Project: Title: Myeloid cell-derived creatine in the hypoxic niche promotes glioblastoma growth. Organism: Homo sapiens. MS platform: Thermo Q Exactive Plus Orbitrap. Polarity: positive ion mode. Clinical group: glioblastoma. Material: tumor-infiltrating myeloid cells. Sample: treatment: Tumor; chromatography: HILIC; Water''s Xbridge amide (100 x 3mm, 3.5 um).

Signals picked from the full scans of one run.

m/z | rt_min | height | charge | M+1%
286.8683 | 10.86 | 4.6e4 | - | -
368.0285 | 10.86 | 4.1e4 | - | -
340.8814 | 10.86 | 3.6e4 | - | -
163.9720 | 10.86 | 3.4e4 | - | -
272.8917 | 10.86 | 3.0e4 | - | -
268.9025 | 10.86 | 2.8e4 | - | -
230.2478 | 10.86 | 2.6e4 | - | -
394.8948 | 10.86 | 2.5e4 | - | -
185.1285 | 10.86 | 2.3e4 | - | -
432.2374 | 10.90 | 4.5e4 | - | -
290.8841 | 10.90 | 3.3e4 | - | -
137.1073 | 10.90 | 2.8e4 | - | -
130.0863 | 10.93 | 2.2e5 | - | -
184.9199 | 10.93 | 1.6e5 | - | -
217.1046 | 10.93 | 1.1e5 | - | -
250.8916 | 10.93 | 8.5e4 | - | -
83.0631 | 10.93 | 6.4e4 | - | -
89.0703 | 10.93 | 4.9e4 | - | -
121.0162 | 10.93 | 4.0e4 | - | -
286.9429 | 10.93 | 2.8e4 | - | -
370.8503 | 10.93 | 2.8e4 | - | -
104.0706 | 10.96 | 2.3e5 | - | -
108.0682 | 10.96 | 1.2e5 | - | -
96.0637 | 10.96 | 5.2e4 | - | -
180.9782 | 10.96 | 4.6e4 | - | -
334.8738 | 10.96 | 4.0e4 | - | -
218.9173 | 10.96 | 3.4e4 | - | -
516.8330 | 10.96 | 2.7e4 | - | -
80.0369 | 10.96 | 2.0e4 | - | -
306.8712 | 10.99 | 2.0e4 | - | -
124.9436 | 10.99 | 1.8e4 | - | -
60.0639 | 11.03 | 6.7e4 | - | -
134.0447 | 11.03 | 6.2e4 | - | -
348.8685 | 11.03 | 3.2e4 | - | -
178.0086 | 11.03 | 2.7e4 | - | -
246.8679 | 11.03 | 2.3e4 | - | -
186.1124 | 11.03 | 2.1e4 | - | -
262.8419 | 11.03 | 1.6e4 | - | -
145.9308 | 11.03 | 1.5e4 | - | -
202.8860 | 11.06 | 5.3e4 | - | -
